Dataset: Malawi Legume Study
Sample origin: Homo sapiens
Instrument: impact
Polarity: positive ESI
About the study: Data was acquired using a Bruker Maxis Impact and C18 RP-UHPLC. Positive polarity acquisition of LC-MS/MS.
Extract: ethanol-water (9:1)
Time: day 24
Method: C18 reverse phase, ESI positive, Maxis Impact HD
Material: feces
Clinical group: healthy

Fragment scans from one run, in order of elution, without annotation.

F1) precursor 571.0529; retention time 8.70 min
81.0265|13.5%
115.0614|6.5%
117.0888|10.1%
181.1291|8.4%
184.8909|5.3%
215.1460|5.5%
217.9569|5.3%
244.1740|15.2%
294.1926|6.8%
310.0435|6.1%
311.3302|6.5%
331.2242|8.0%
389.2579|7.0%
389.9051|9.7%
429.7936|7.6%
468.8278|8.2%
482.7628|7.2%
504.3510|6.1%
526.3618|5.7%
568.3938|8.9%
568.5718|5.7%
571.0561|100.0%

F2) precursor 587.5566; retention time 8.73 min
117.0919|9.2%
157.1253|16.8%
184.8918|27.3%
190.9069|9.5%
200.9514|16.1%
218.1237|8.2%
218.9225|15.1%
225.1078|10.5%
233.0278|11.2%
240.2350|8.6%
302.7182|9.2%
302.8157|10.5%
352.8053|10.5%
416.7062|12.5%
423.3369|9.2%
545.3660|13.2%
558.0156|13.2%
569.4771|10.5%
584.4931|10.5%
585.4045|10.9%
586.0350|9.9%
587.5569|100.0%

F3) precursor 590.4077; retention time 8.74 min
81.0315|24.4%
82.0371|9.0%
108.0903|11.7%
117.0924|10.1%
175.1329|14.1%
184.8902|24.4%
215.1148|10.3%
233.1758|11.1%
244.1738|8.2%
301.1689|8.5%
310.3146|13.0%
352.8012|18.6%
353.9418|9.0%
357.0528|11.7%
382.7941|9.6%
586.1624|10.9%
587.3332|9.6%
587.4910|11.1%
587.5541|100.0%
588.3727|10.6%
588.5584|68.2%
590.4053|40.8%

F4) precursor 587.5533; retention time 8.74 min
117.0945|7.7%
184.8904|10.7%
186.1250|15.5%
195.9703|5.9%
213.9776|8.0%
215.1307|9.1%
233.1726|6.6%
235.9741|7.1%
255.9287|6.4%
256.1203|6.4%
302.2147|6.6%
353.8113|6.8%
372.2557|7.5%
389.2214|7.3%
445.0190|6.1%
541.0381|6.1%
542.0590|6.1%
564.5510|8.0%
584.6122|11.2%
585.4832|5.9%
585.7791|6.8%
587.5549|100.0%

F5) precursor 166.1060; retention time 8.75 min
83.0599|4.4%
107.0618|4.3%
124.0868|100.0%
125.0709|6.3%
148.0902|5.9%

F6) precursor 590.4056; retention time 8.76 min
78.0641|5.2%
117.0923|7.5%
141.0755|4.2%
175.1341|12.2%
186.1206|6.1%
226.9529|10.2%
233.1422|4.2%
273.1965|4.2%
285.0671|4.4%
487.3282|5.0%
499.4766|5.6%
562.8192|4.7%
563.3814|5.6%
574.3849|4.7%
587.3073|4.5%
587.4134|5.0%
587.5550|55.5%
587.7221|5.0%
588.4021|9.7%
588.4819|5.2%
588.5630|22.0%
590.4042|100.0%

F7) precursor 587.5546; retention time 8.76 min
82.9442|7.3%
115.0787|8.6%
117.0918|11.7%
159.0417|5.7%
162.9074|8.6%
175.1334|5.4%
184.8910|14.5%
186.1030|6.7%
229.1562|5.5%
235.9655|5.7%
267.1862|8.6%
302.2175|5.5%
331.2232|15.0%
368.9555|5.5%
418.1328|6.6%
505.3326|6.0%
545.3571|6.9%
558.0179|5.4%
585.1948|6.2%
585.4576|8.1%
586.0516|15.7%
587.5492|100.0%

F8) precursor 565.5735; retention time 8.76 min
99.0785|10.3%
126.0291|8.9%
184.8923|15.9%
185.1143|10.6%
226.9476|14.7%
233.1797|10.6%
251.8973|10.0%
282.2814|62.8%
283.2874|15.6%
299.3013|14.2%
310.2712|17.4%
310.3145|100.0%
310.3502|13.0%
311.3141|14.2%
312.3194|12.4%
382.6799|9.4%
427.3088|11.8%
467.2783|12.4%
516.3217|13.6%
562.3273|10.9%
563.3783|27.7%
565.5673|50.1%

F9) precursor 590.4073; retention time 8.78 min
81.0308|8.4%
117.0909|14.8%
157.1065|4.2%
175.1358|5.4%
184.8927|4.2%
186.1277|14.3%
215.1505|5.8%
233.1793|4.8%
255.1601|5.9%
258.0821|3.4%
273.1812|5.5%
291.2200|3.7%
352.8127|3.7%
388.8492|3.5%
447.3092|4.6%
587.4922|4.8%
587.5551|79.1%
588.3969|6.6%
588.5074|5.0%
588.5562|30.2%
588.8845|3.7%
590.4081|100.0%

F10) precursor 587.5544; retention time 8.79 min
81.0322|10.3%
82.9435|4.3%
117.0907|14.6%
175.1326|9.9%
184.8889|3.9%
186.1280|5.2%
215.1470|6.5%
244.1641|4.8%
291.2236|4.6%
305.8839|3.9%
331.2119|5.9%
341.2651|4.1%
401.2693|4.4%
448.3129|4.2%
559.5763|3.8%
583.9061|4.2%
587.5551|100.0%

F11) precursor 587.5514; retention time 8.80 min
80.9479|5.3%
81.0311|11.8%
117.0931|11.4%
175.1339|4.0%
186.1238|3.1%
215.1489|11.5%
247.8223|3.2%
263.9592|3.2%
273.1843|4.1%
282.1974|3.6%
346.7850|3.9%
357.8605|3.4%
389.2479|3.2%
447.2916|3.5%
585.4695|7.7%
587.5555|100.0%

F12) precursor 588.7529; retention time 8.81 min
81.0310|53.3%
99.0834|18.4%
115.0773|30.9%
117.0897|79.8%
157.1230|16.9%
175.1350|35.3%
184.8905|31.3%
186.1254|100.0%
215.1443|36.0%
233.1752|39.7%
244.1667|48.5%
247.8372|17.6%
248.1664|23.2%
271.1503|21.3%
273.1870|17.6%
305.8686|27.6%
429.2925|24.6%
586.0461|24.6%
586.4198|18.8%
586.5633|18.8%

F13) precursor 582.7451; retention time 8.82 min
117.0910|60.2%
159.1226|23.4%
173.1418|26.6%
175.1309|41.4%
184.8900|86.7%
186.1247|43.7%
195.9717|42.2%
198.0964|28.9%
203.1260|48.5%
215.1462|68.8%
228.8166|27.4%
233.1780|35.9%
243.1138|25.8%
244.1708|37.5%
263.9611|60.9%
264.1912|25.0%
267.1791|28.9%
273.1874|100.0%
331.2092|35.2%
349.2050|25.8%
449.1341|31.3%
580.3984|59.4%

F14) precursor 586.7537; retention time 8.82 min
81.0292|39.8%
117.0912|39.8%
175.1313|26.9%
184.8882|40.9%
186.1325|33.9%
215.1408|22.8%
216.9211|24.6%
226.9556|35.7%
249.0002|23.4%
253.1018|27.5%
255.1565|37.4%
273.1930|100.0%
331.2178|27.5%
445.2759|40.4%
447.2958|31.6%
487.3598|27.5%
505.3287|38.0%
554.3888|22.8%
583.3828|30.4%

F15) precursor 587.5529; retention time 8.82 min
81.0318|6.1%
117.0916|14.7%
175.1350|7.9%
186.1233|4.4%
233.1780|7.1%
244.1665|2.7%
247.8296|6.9%
255.1600|4.9%
267.1823|4.2%
273.1888|9.4%
291.2219|3.1%
305.8738|3.7%
351.2285|2.7%
389.2697|2.9%
390.2621|2.7%
554.8679|3.7%
585.4755|3.3%
587.5545|100.0%

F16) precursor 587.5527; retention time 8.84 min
81.0316|4.9%
87.0470|1.3%
117.0918|5.2%
118.0972|1.3%
157.1217|2.4%
175.1333|3.7%
186.1269|7.4%
215.1488|1.4%
247.8319|2.2%
267.1822|1.6%
273.1889|1.3%
302.2071|2.0%
313.2076|1.4%
325.2297|1.1%
371.2435|1.3%
525.8772|1.3%
553.3643|1.3%
567.2717|1.2%
586.0481|1.3%
587.5543|100.0%

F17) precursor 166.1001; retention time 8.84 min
83.0611|4.9%
85.0403|3.8%
124.0880|88.9%
125.0894|10.6%
148.0873|7.9%
166.1003|100.0%

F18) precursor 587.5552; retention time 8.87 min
81.0319|1.2%
99.0813|1.3%
117.0897|1.3%
175.1322|1.6%
185.1178|0.8%
186.1264|1.9%
214.1417|0.8%
215.1507|1.7%
228.8274|0.8%
233.1748|1.1%
244.1687|1.8%
247.8276|0.9%
248.1732|1.1%
302.2111|1.1%
352.7977|0.7%
496.8327|0.8%
525.3452|0.8%
563.3730|0.7%
568.4456|0.7%
585.7349|0.8%
587.5532|100.0%

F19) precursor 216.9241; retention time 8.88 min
80.9489|100.0%
90.9760|43.2%
148.0833|15.3%
148.9398|19.8%
158.0913|15.3%
159.0966|14.4%
163.0978|24.3%
183.0877|14.4%
198.0979|21.6%
215.1315|25.2%

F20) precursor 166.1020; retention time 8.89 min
124.0873|73.4%
125.0743|6.8%
149.0710|4.0%
166.0997|100.0%

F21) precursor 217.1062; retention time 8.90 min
80.9450|16.2%
82.9425|28.3%
90.9768|16.5%
151.0857|8.1%
175.0868|9.4%
175.1252|9.1%
176.1171|9.4%
217.1059|100.0%

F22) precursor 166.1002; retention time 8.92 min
124.0885|74.8%
125.0798|5.8%
166.0985|100.0%

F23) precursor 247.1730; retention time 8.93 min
124.0883|100.0%
125.0878|15.1%
148.0884|10.5%
189.1089|8.6%
201.1121|4.4%

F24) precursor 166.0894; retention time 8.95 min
83.0600|10.1%
124.0872|100.0%
125.0838|16.1%
148.0902|5.2%

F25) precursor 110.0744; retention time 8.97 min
88.0017|14.2%
97.0105|23.2%
105.0648|9.2%
106.0150|12.1%
110.0733|100.0%

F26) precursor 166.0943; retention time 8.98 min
107.0609|6.5%
124.0884|100.0%
125.0710|10.8%
125.0876|10.3%
148.0890|17.0%
149.0902|6.1%

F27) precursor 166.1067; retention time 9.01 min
107.0600|7.7%
124.0494|4.1%
124.0877|100.0%
125.0732|9.8%
148.0874|5.1%

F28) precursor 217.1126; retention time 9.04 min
80.9474|100.0%
82.9460|54.7%
90.9701|59.4%
135.1162|29.7%
148.9350|31.2%
177.1017|39.1%
190.1212|50.0%
200.1246|60.9%
215.1321|32.8%

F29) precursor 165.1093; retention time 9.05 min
84.0465|4.6%
107.0561|4.8%
124.0881|100.0%
125.0738|22.0%
148.0882|22.1%

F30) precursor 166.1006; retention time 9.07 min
107.0632|6.2%
124.0881|66.3%
125.0871|7.7%
148.0828|3.1%
149.0829|3.4%
166.0996|100.0%

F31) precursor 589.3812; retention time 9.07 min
81.0300|4.0%
216.9245|4.8%
586.4177|5.2%
587.4654|6.2%
587.5524|100.0%
589.3896|11.8%

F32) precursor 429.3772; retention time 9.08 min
90.9770|30.7%
143.0765|7.7%
158.8418|10.9%
158.9664|16.3%
163.1107|6.9%
164.1172|12.0%
165.0944|41.1%
175.1123|7.2%
205.1194|7.7%
207.1096|8.0%
226.9517|22.9%
231.0704|9.3%
245.8480|7.2%
255.1175|7.5%
286.7562|7.2%
317.2866|8.5%
359.9885|6.9%
426.2445|7.2%
427.1628|6.9%
427.2257|9.1%
427.3071|100.0%
429.3728|66.9%

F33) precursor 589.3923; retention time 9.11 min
157.1194|4.4%
338.1244|4.0%
352.8076|5.1%
352.9007|6.1%
494.8910|4.0%
587.5568|100.0%
589.3938|13.4%

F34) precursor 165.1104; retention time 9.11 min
83.0557|5.0%
107.0605|11.1%
124.0885|100.0%
125.0706|13.3%
148.0881|27.1%

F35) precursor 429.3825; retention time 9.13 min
85.1026|8.5%
87.9780|8.2%
90.9767|31.6%
101.0738|10.1%
158.9692|16.1%
159.1166|9.5%
160.1169|7.3%
165.0936|27.5%
166.0764|7.3%
166.0944|10.1%
167.0743|8.5%
191.0126|8.9%
195.1057|9.8%
213.0370|13.9%
226.9559|73.1%
227.0627|10.8%
240.2710|9.2%
261.1805|9.8%
264.0134|7.9%
317.2570|9.2%
427.2591|14.6%
427.3041|100.0%

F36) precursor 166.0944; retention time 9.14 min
84.0452|5.3%
124.0884|100.0%
125.0690|9.2%
125.0912|9.8%
148.0882|5.2%

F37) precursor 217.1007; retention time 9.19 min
80.9485|100.0%
90.9772|46.4%
172.0817|28.6%
174.0006|41.1%
175.1001|50.9%
176.1024|31.2%
200.1106|22.3%

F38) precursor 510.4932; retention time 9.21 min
82.0113|6.7%
132.9893|5.9%
158.9746|5.2%
224.2429|15.6%
236.2397|100.0%
237.2460|18.3%
254.2500|18.7%
264.2708|47.6%
265.2686|7.2%
282.2910|10.9%
295.9009|7.6%
306.9661|5.9%
370.1035|6.2%
424.8456|6.1%
463.2834|6.2%
474.4796|19.8%
475.4538|6.4%
475.5048|6.4%
492.4802|90.1%
493.4845|18.2%
507.3361|6.4%
508.2686|5.4%

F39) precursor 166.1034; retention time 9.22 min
124.0881|100.0%
125.0737|11.7%
125.0939|4.2%
148.0898|6.3%

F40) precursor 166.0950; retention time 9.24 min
84.0441|4.5%
124.0885|100.0%
125.0836|10.7%
148.0874|9.1%
149.0728|5.2%

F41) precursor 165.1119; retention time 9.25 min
83.0588|9.4%
107.0596|11.7%
124.0871|100.0%
125.0806|10.6%
137.1021|5.9%
138.0923|4.1%
148.0885|5.6%
165.1109|25.6%

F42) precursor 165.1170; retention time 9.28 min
83.0608|16.6%
107.0615|10.2%
122.8560|4.2%
124.0882|100.0%
125.0899|5.5%
148.0865|9.0%
165.1156|52.2%

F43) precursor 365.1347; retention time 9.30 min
90.9766|50.6%
104.0131|9.1%
128.9558|6.9%
140.0703|6.3%
151.1777|6.3%
158.9667|51.4%
180.0868|6.3%
184.8941|6.6%
197.0825|8.0%
226.9599|14.0%
227.0557|8.6%
227.9558|11.1%
245.0019|7.7%
248.2077|7.4%
249.1053|8.0%
263.2091|18.6%
279.1394|8.0%
320.8643|20.9%
348.3766|8.3%
363.1837|24.9%
363.2191|9.1%
365.1398|100.0%

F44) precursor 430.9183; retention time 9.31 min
82.9425|6.0%
90.9763|23.7%
127.1141|6.6%
158.9630|10.5%
165.9266|9.0%
168.1315|8.1%
191.0190|9.9%
203.1487|6.6%
226.8588|9.6%
226.9540|100.0%
244.9685|6.0%
256.0732|9.9%
320.8729|6.6%
359.2370|8.1%
363.0661|8.4%
371.2262|7.5%
427.3157|6.3%
428.3122|32.7%
429.1728|6.9%
429.2376|26.1%
429.2890|58.0%
429.3220|30.0%

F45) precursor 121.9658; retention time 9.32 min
93.0437|15.8%
121.9659|100.0%

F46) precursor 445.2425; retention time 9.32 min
80.9406|7.0%
87.9767|6.3%
90.9734|9.7%
107.9665|15.8%
163.1147|6.5%
181.0881|9.9%
195.9735|10.4%
206.9994|12.4%
243.9467|7.7%
285.1609|9.0%
311.0800|5.6%
317.1004|5.6%
331.9263|6.5%
343.1595|5.6%
373.2772|5.4%
375.2133|6.5%
389.2064|5.6%
399.2318|5.9%
442.9464|5.9%
443.2166|13.7%
443.3363|100.0%
445.2446|63.3%

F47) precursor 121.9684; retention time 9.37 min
80.9385|19.5%
121.9667|100.0%

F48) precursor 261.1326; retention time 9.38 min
90.9774|15.7%
101.0756|5.1%
126.0024|5.7%
126.0295|9.1%
130.9920|5.3%
139.1030|4.7%
147.0832|7.0%
229.1629|4.2%
234.1614|3.8%
261.1339|100.0%

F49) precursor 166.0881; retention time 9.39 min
84.0444|6.2%
124.0877|100.0%
125.0865|6.4%
148.0867|9.1%

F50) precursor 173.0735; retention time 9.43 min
83.0456|100.0%
130.0681|100.0%
133.0808|96.5%

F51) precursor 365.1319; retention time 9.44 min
90.9772|43.5%
124.0781|11.1%
152.9639|9.7%
158.9657|36.7%
162.9904|13.5%
170.0388|15.5%
179.0930|9.2%
187.0777|10.1%
226.9536|100.0%
243.1037|15.9%
249.1391|11.6%
250.9750|11.1%
251.1162|10.1%
253.1096|15.5%
294.9829|9.2%
308.1796|13.0%
310.1769|9.2%
321.2385|16.4%
350.2922|11.6%
363.1049|8.7%
363.1618|13.0%
363.2042|18.4%

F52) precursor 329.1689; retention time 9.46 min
87.9786|43.2%
90.9765|100.0%
111.0421|44.2%
124.0864|60.0%
149.0660|26.3%
158.9679|61.1%
159.9635|27.4%
165.1123|23.2%
179.1058|31.6%
196.0947|26.3%
197.0590|26.3%
197.0822|41.1%
202.1135|27.4%
207.1270|26.3%
208.1230|24.2%
237.1188|27.4%
255.1627|28.4%
271.1437|26.3%
273.1649|26.3%
283.1564|34.7%
295.1298|24.2%
327.1782|31.6%

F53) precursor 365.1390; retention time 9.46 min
90.9762|28.1%
120.9882|3.5%
158.9642|34.7%
162.0011|4.1%
169.0318|3.8%
173.1805|4.0%
178.1337|3.5%
191.0180|5.2%
197.1223|3.5%
226.9548|22.1%
227.0977|3.8%
228.9598|4.5%
262.0156|3.8%
277.1421|4.1%
279.1364|4.0%
280.1637|4.3%
281.1145|4.6%
308.1501|4.5%
317.0318|5.5%
335.1582|3.7%
363.1865|19.5%
365.1396|100.0%

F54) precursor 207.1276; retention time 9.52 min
83.0627|7.7%
122.0722|5.2%
123.0581|4.1%
124.0896|23.7%
135.0532|6.8%
138.0562|4.3%
148.0869|9.8%
149.1113|4.3%
150.0667|5.2%
162.9984|4.6%
165.1124|57.6%
166.0997|16.4%
167.0810|8.2%
189.1138|3.9%
190.1043|5.2%
207.1263|100.0%

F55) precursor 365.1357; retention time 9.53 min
80.9469|4.5%
90.9778|13.0%
137.0583|2.5%
139.0414|3.7%
158.9660|22.2%
180.1013|3.0%
213.1150|2.9%
226.9523|7.8%
237.1549|3.7%
239.1280|3.2%
243.1008|4.5%
249.0717|2.6%
250.1127|3.9%
258.1082|3.7%
291.1665|3.4%
295.0882|2.6%
305.2196|4.2%
305.3171|3.8%
320.1803|2.5%
324.2177|2.6%
363.1812|7.5%
365.1402|100.0%

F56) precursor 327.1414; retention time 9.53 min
90.9771|100.0%
123.0443|8.7%
124.0879|5.4%
125.0229|4.3%
133.0872|9.2%
152.0084|5.8%
158.0605|4.3%
158.9653|35.7%
161.0825|5.6%
167.0718|5.3%
173.9981|6.3%
181.0819|10.7%
191.0135|7.4%
191.1090|6.2%
197.0596|4.7%
197.0892|4.3%
211.0984|6.0%
215.8907|4.5%
283.1567|4.7%
284.1870|5.4%
325.2032|7.2%
327.1436|8.9%

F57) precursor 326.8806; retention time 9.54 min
80.0272|7.4%
87.9756|7.4%
90.9783|100.0%
104.0096|15.3%
123.0413|7.1%
148.0096|9.1%
155.0761|6.0%
158.9654|63.6%
182.8948|8.2%
183.0644|29.0%
191.0233|14.2%
191.9055|7.1%
192.0071|5.7%
207.1274|12.8%
211.0936|6.0%
216.0062|8.2%
269.1083|8.8%
281.1920|6.0%
284.9103|6.0%
311.2879|6.0%
325.1541|7.7%
325.1899|11.4%

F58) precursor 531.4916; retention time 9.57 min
90.9799|6.5%
91.9808|6.3%
153.0523|5.1%
158.9640|30.9%
168.9308|6.7%
175.0412|6.7%
187.9059|4.5%
190.0194|12.2%
195.9755|4.7%
226.9538|74.4%
245.1152|4.5%
270.9841|5.7%
294.9063|5.1%
317.8850|5.1%
335.1786|6.1%
397.0040|6.7%
436.9447|8.9%
461.2084|8.5%
485.2931|4.9%
529.3678|4.9%
529.4225|8.9%
531.4860|100.0%

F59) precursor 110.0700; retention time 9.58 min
82.9971|7.6%
97.0085|8.6%
100.9497|10.9%
110.0713|100.0%

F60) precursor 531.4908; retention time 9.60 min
90.9758|4.1%
99.0373|1.3%
158.9656|3.9%
181.0802|1.3%
191.0178|1.7%
216.9246|2.0%
223.0974|1.5%
226.9526|14.7%
230.9928|1.8%
260.9669|1.8%
263.9613|4.1%
293.1564|1.6%
324.1343|1.3%
368.9568|1.6%
386.9650|2.0%
393.2138|1.7%
418.6815|1.9%
436.9419|1.5%
461.2217|1.4%
529.3771|3.0%
529.4227|1.9%
531.4912|100.0%

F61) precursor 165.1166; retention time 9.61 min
83.0597|7.1%
84.0456|4.0%
107.0527|4.8%
124.0886|100.0%
125.0722|14.1%
148.0865|10.7%
165.1140|47.3%

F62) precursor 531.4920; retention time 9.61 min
83.0594|1.4%
90.9766|4.3%
158.9499|2.1%
158.9659|3.3%
184.8918|2.1%
185.8899|1.5%
218.9145|1.8%
226.9551|21.3%
227.0944|1.9%
227.9527|2.2%
241.0407|1.4%
293.1404|1.5%
350.8098|1.6%
362.9236|1.6%
395.8561|1.6%
426.9100|1.5%
436.9464|2.4%
440.1007|1.7%
482.9432|1.9%
529.0886|1.7%
529.3416|1.8%
531.4894|100.0%

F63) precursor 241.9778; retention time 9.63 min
88.9780|57.9%
90.9676|100.0%
91.9803|52.6%
107.9660|52.6%
153.0607|65.8%
163.1280|63.2%
172.9580|47.4%
173.9816|65.8%
174.0107|65.8%
184.8867|52.6%
195.9732|60.5%
201.1159|60.5%
210.1000|42.1%
214.0972|47.4%
216.1633|73.6%
240.1591|71.0%
